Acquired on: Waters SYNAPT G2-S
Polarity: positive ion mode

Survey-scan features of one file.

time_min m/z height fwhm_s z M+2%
13.32 730.935 3.6e2 4 - -
13.32 985.731 3.5e2 1 - -
13.32 606.613 3.4e2 7 - -
13.32 686.545 2.9e2 7 - -
13.32 324.326 2.4e2 6 - -
13.32 953.745 4.3e2 3 - -
13.32 413.266 4.3e2 2 - -
13.32 628.497 4.2e2 8 - -
13.32 819.643 4.0e2 8 - -
13.32 327.235 3.7e2 9 - -
13.32 199.183 3.6e2 6 - -
13.32 794.679 3.3e2 1 - -
13.32 961.777 3.1e2 2 - -
13.32 747.571 3.1e2 7 - -
13.32 947.797 2.9e2 8 - -
13.32 784.579 2.8e2 3 - -
13.32 841.580 2.5e2 2 - -
13.32 943.688 2.4e2 1 - -
13.32 926.690 3.2e2 9 - -
13.32 513.417 2.9e2 9 - -
13.32 717.556 2.5e2 2 - -
13.33 941.698 4.4e2 11 - -
13.33 494.393 4.2e2 3 - -
13.33 969.733 4.2e2 3 - -
13.33 813.546 3.7e2 7 - -
13.33 813.610 3.5e2 3 - -
13.33 393.311 2.4e2 1 - -
13.33 540.447 4.4e2 3 - -
13.33 526.434 4.3e2 1 - -
13.33 576.509 3.1e2 4 - -
13.33 642.516 2.8e2 6 - -
13.33 907.696 2.3e2 1 - -
13.34 1132.803 3.3e2 6 - -
13.34 617.511 3.0e2 12 - -
13.34 930.723 2.7e2 1 - -
13.34 959.721 2.3e2 3 - -
13.34 888.581 2.3e2 3 - -
13.34 384.336 5.6e2 2 - -
13.34 578.522 4.4e2 8 - -
13.34 783.576 4.1e2 8 1 -
13.34 935.729 4.1e2 3 - -
13.34 827.630 3.6e2 3 - -
13.34 914.752 2.4e2 2 - -
13.34 281.248 3.3e2 5 - -
13.34 594.763 3.3e2 3 - -
13.34 931.753 3.3e2 2 - -
13.34 801.577 2.7e2 3 - -
13.34 427.305 2.6e2 3 - -
13.34 884.699 2.3e2 4 - -
13.34 829.587 2.2e2 1 - -
13.35 631.495 4.9e2 2 - -
13.35 973.689 4.6e2 2 - -
13.35 603.530 4.5e2 2 - -
13.35 329.316 4.0e2 19 - -
13.35 732.547 3.3e2 5 - -
13.35 748.425 2.4e2 2 - -
13.35 469.328 2.3e2 2 - -
13.35 941.706 5.6e2 11 - -
13.35 594.339 5.5e2 5 - -
13.35 746.566 4.5e2 1 - -
13.35 599.496 4.0e2 4 - -
13.35 629.551 3.9e2 9 - -
13.35 953.735 3.9e2 12 - -
13.35 797.636 3.8e2 2 - -
13.35 790.592 3.6e2 3 - -
13.35 601.520 3.2e2 6 - -
13.35 304.301 3.0e2 2 - -
13.35 817.571 2.9e2 6 - -
13.35 632.579 2.7e2 2 - -
13.35 140.002 2.4e2 3 - -
13.35 966.710 2.3e2 3 - -
13.35 290.087 4.9e2 7 - -
13.35 899.687 3.7e2 6 - -
13.35 195.122 3.7e2 2 - -
13.35 286.338 2.7e2 2 - -
13.35 769.589 2.4e2 2 - -
13.36 360.367 5.5e2 2 - -
13.36 764.640 3.8e2 3 - -
13.36 967.700 3.1e2 2 - -
13.36 871.736 2.7e2 3 - -
13.36 839.632 2.5e2 3 - -
13.36 819.579 2.4e2 2 - -
13.36 955.739 5.0e2 3 1 -
13.36 883.701 4.1e2 15 - -
13.36 959.711 3.9e2 1 - -
13.36 313.276 3.1e2 2 - -
13.36 837.634 2.8e2 3 - -
13.36 954.753 2.6e2 6 - -
13.36 811.612 2.5e2 2 - -
13.37 731.427 4.1e2 3 2 -
13.37 672.521 3.3e2 2 - -
13.37 855.595 3.2e2 3 - -
13.37 907.702 2.9e2 1 - -
13.37 449.378 2.7e2 2 - -
13.37 187.145 2.3e2 2 - -
13.37 451.365 4.5e2 3 - -
13.37 570.462 4.3e2 1 - -
13.37 813.543 3.9e2 1 - -
13.37 887.729 3.9e2 4 - -
13.37 771.620 3.8e2 1 - -
